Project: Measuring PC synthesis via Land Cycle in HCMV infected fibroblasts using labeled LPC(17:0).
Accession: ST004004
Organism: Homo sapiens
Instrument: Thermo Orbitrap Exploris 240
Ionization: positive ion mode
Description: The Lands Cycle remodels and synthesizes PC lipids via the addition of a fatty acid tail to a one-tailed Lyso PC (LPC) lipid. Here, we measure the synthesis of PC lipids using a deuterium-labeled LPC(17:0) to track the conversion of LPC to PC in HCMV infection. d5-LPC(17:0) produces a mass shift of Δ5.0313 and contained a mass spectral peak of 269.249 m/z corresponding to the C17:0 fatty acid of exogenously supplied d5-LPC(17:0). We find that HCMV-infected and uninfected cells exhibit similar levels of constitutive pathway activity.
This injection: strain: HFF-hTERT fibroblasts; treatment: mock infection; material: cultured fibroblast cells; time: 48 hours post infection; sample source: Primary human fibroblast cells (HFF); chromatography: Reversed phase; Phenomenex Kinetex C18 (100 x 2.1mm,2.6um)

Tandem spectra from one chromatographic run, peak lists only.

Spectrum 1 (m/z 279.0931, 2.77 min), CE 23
{"mz": [279.0933, 202.0893, 212.1488, 218.9120, 92.0076], "RelativeIntensity": [100, 8, 5, 5, 4]}

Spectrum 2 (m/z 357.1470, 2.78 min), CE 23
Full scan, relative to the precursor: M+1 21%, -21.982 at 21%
{"mz": [357.1470, 287.0080, 89.0877, 211.1707, 122.1128, 197.2546, 73.0471, 90.0419, 190.8893, 216.2567], "RelativeIntensity": [100, 7, 6, 6, 6, 6, 6, 6, 5, 5]}

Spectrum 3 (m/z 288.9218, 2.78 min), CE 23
{"mz": [202.0894, 271.2066, 285.6935, 171.0307], "RelativeIntensity": [100, 95, 63, 60]}

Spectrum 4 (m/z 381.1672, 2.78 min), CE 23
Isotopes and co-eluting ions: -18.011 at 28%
{"mz": [381.1703, 264.9095, 63.9731, 122.8875, 154.0083], "RelativeIntensity": [100, 8, 8, 7, 7]}

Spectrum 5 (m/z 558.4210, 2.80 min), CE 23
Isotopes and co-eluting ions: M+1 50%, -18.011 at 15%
{"mz": [228.9634, 186.0597, 490.7458, 284.9556, 178.0608, 132.0879, 391.3525, 212.2447, 512.8889, 110.0503, 184.0757], "RelativeIntensity": [100, 63, 58, 56, 54, 54, 53, 51, 50, 49, 47]}

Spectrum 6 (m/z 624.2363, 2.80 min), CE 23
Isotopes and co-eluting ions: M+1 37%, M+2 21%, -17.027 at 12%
{"mz": [223.8138, 593.9458, 136.1520, 363.8736, 437.9615], "RelativeIntensity": [100, 83, 82, 79, 73]}

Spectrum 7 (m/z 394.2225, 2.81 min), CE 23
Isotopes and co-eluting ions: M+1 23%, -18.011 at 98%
{"mz": [202.0894, 225.1136, 354.8752, 53.9642, 88.8881, 316.7586], "RelativeIntensity": [100, 57, 50, 50, 46, 45]}

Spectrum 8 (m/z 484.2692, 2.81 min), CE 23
{"mz": [484.2746, 202.0894, 175.8586, 114.9912, 93.8615, 70.9288, 380.2975, 93.1187], "RelativeIntensity": [100, 92, 49, 48, 44, 44, 43, 42]}

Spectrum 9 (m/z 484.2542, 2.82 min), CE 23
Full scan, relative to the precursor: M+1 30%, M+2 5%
{"mz": [94.5490, 258.6052, 121.6320, 228.9683, 129.5307, 130.4516, 91.8928, 53.1475], "RelativeIntensity": [100, 90, 90, 88, 86, 86, 84, 76]}

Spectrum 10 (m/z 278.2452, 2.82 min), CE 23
{"mz": [278.2458, 228.2213, 168.7931, 214.0326, 214.1098], "RelativeIntensity": [100, 75, 69, 69, 65]}

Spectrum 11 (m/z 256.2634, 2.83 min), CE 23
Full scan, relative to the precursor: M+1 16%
{"mz": [256.2634], "RelativeIntensity": [100]}

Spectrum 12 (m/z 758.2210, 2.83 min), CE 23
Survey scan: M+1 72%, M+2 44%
{"mz": [299.0616, 429.0887, 503.1073, 355.0703, 281.0509, 415.0370, 359.0285, 221.0842, 341.0190, 149.0451, 239.0954, 225.0437, 295.1032, 281.0339, 228.9700, 575.3730, 167.0562, 678.2260, 467.3778, 111.8690, 381.8705, 82.9450, 293.3352], "RelativeIntensity": [100, 67, 57, 49, 48, 45, 45, 29, 20, 17, 13, 12, 10, 9, 8, 8, 7, 7, 7, 6, 6, 6, 6]}

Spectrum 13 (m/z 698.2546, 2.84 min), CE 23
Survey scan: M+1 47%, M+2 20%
{"mz": [295.1028, 656.7455, 611.1750, 665.3705, 445.9603, 352.8729, 431.8210, 388.3264, 102.0729], "RelativeIntensity": [100, 72, 71, 67, 66, 65, 65, 63, 59]}

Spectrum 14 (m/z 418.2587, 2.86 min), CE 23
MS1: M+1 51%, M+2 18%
{"mz": [202.0779, 215.1583, 75.6884, 122.7867, 55.8844, 71.1360, 152.5388, 75.7206, 79.2797], "RelativeIntensity": [100, 15, 14, 14, 13, 13, 12, 12, 12]}

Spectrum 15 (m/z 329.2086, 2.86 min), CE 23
{"mz": [329.2088, 202.0779, 234.1092, 59.9858, 138.0398, 161.8993, 151.8818], "RelativeIntensity": [100, 72, 12, 11, 11, 10, 10]}

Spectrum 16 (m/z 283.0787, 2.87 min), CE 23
{"mz": [283.0787, 202.0777, 212.0112, 203.0819], "RelativeIntensity": [100, 20, 4, 4]}

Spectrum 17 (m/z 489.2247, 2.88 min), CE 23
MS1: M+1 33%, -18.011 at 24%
{"mz": [489.2251, 202.0779, 314.9070, 181.8464, 99.0265, 179.1701, 400.7501, 176.8151, 184.0757, 58.9691], "RelativeIntensity": [100, 34, 7, 6, 6, 5, 5, 5, 5, 5]}

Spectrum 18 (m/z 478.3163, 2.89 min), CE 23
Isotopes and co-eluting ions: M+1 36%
{"mz": [91.3730, 57.5946, 61.2330, 61.6303, 273.4377, 101.6488, 59.6758, 82.3968, 60.0468, 73.9726, 99.3895, 243.8578, 96.7950], "RelativeIntensity": [100, 99, 96, 96, 96, 95, 93, 86, 86, 86, 85, 85, 85]}

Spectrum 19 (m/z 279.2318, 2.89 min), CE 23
{"mz": [279.0933, 279.2314, 279.1945, 279.1378, 279.2809], "RelativeIntensity": [100, 38, 25, 6, 5]}

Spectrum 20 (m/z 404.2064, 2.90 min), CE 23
{"mz": [232.0147, 308.3165, 346.8153, 104.1184, 348.6698], "RelativeIntensity": [100, 98, 95, 93, 89]}

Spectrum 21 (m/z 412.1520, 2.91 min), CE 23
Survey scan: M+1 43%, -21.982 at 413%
{"mz": [412.1525, 202.0894, 270.0481, 316.1749, 55.9849, 194.9364], "RelativeIntensity": [100, 59, 28, 28, 28, 27]}

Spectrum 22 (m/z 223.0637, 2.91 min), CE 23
{"mz": [223.0632, 68.9163, 145.0648], "RelativeIntensity": [100, 14, 14]}

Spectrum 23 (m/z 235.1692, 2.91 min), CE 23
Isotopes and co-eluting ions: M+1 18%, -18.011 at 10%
{"mz": [235.1691, 179.1071], "RelativeIntensity": [100, 1]}

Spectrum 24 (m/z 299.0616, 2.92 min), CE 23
{"mz": [130.0340, 225.1270, 62.0913, 162.8759, 56.9258], "RelativeIntensity": [100, 87, 83, 79, 75]}

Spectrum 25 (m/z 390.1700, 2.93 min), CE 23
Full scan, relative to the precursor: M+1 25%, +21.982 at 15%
{"mz": [268.0969, 228.9590, 250.8440, 250.8274, 70.0781, 228.9724, 351.1491, 88.9267, 342.8564], "RelativeIntensity": [100, 84, 73, 71, 68, 67, 65, 65, 62]}

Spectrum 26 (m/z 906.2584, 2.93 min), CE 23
{"mz": [355.0694, 429.0889, 202.0892, 792.2201, 353.3290, 359.0299, 228.9187, 213.0748, 133.8219], "RelativeIntensity": [100, 90, 57, 42, 36, 36, 35, 34, 31]}

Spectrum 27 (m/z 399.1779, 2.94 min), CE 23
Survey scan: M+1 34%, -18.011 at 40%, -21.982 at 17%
{"mz": [399.1778, 202.0658, 189.0091, 55.9733, 321.9777, 199.2027], "RelativeIntensity": [100, 5, 2, 2, 2, 2]}

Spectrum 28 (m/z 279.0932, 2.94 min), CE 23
{"mz": [279.0930, 141.1277, 139.0757, 135.9328, 156.1307, 78.9900, 238.0689, 106.0198], "RelativeIntensity": [100, 6, 5, 5, 4, 4, 4, 4]}

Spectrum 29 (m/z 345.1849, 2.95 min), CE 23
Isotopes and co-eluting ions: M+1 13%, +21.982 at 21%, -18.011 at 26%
{"mz": [228.9662], "RelativeIntensity": [100]}

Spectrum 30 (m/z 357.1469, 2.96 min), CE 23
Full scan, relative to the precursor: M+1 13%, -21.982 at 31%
{"mz": [357.1466, 73.0467, 266.1620, 59.0833, 84.9346], "RelativeIntensity": [100, 8, 7, 6, 5]}

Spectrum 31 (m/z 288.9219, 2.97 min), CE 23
{"mz": [72.9149, 92.9624, 96.8943], "RelativeIntensity": [100, 93, 88]}

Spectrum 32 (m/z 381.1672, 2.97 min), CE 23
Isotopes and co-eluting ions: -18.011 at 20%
{"mz": [381.1677, 301.3689, 228.9654, 195.9815, 65.0215, 74.0793, 161.9529, 90.0527, 242.8133, 110.9937, 137.9699], "RelativeIntensity": [100, 8, 8, 7, 7, 7, 7, 7, 7, 7, 6]}

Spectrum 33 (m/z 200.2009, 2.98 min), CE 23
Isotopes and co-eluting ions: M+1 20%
{"mz": [200.2008, 88.0757], "RelativeIntensity": [100, 1]}

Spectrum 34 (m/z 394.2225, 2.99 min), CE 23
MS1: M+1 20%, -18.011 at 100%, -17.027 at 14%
{"mz": [202.0894, 69.1103, 55.6492, 119.9181, 190.5902, 191.5038, 104.8346, 178.7414], "RelativeIntensity": [100, 52, 51, 50, 48, 47, 46, 46]}

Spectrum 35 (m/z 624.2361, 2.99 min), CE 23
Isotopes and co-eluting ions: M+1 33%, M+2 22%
{"mz": [586.6822, 390.6552, 245.7890, 536.2340], "RelativeIntensity": [100, 100, 90, 89]}

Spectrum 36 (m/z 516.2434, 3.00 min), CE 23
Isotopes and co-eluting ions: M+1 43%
{"mz": [516.2430, 229.9328, 186.8572, 199.0068, 68.0322, 505.4792], "RelativeIntensity": [100, 1, 1, 1, 1, 1]}

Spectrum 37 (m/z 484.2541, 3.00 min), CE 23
{"mz": [202.0894, 282.1437, 291.2267, 170.1146, 66.9325, 300.1191], "RelativeIntensity": [100, 59, 58, 55, 53, 51]}

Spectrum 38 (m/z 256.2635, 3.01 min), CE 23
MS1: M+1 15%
{"mz": [256.2632], "RelativeIntensity": [100]}

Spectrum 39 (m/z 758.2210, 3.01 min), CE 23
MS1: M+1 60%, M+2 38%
{"mz": [299.0617, 503.1082, 355.0696, 429.0881, 415.0367, 281.0509, 359.0282, 221.0849, 239.0957, 341.0190, 225.0433, 149.0450, 295.1034, 80.9479, 167.0558, 758.2156, 228.9654, 371.1040, 706.2460, 134.1285, 165.2137, 207.9597, 122.0901, 258.2160], "RelativeIntensity": [100, 61, 55, 55, 55, 41, 35, 24, 22, 18, 15, 13, 10, 10, 9, 9, 9, 7, 6, 6, 6, 5, 5, 5]}

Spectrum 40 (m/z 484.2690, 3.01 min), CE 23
{"mz": [228.9648, 202.0894, 56.9464], "RelativeIntensity": [100, 99, 51]}
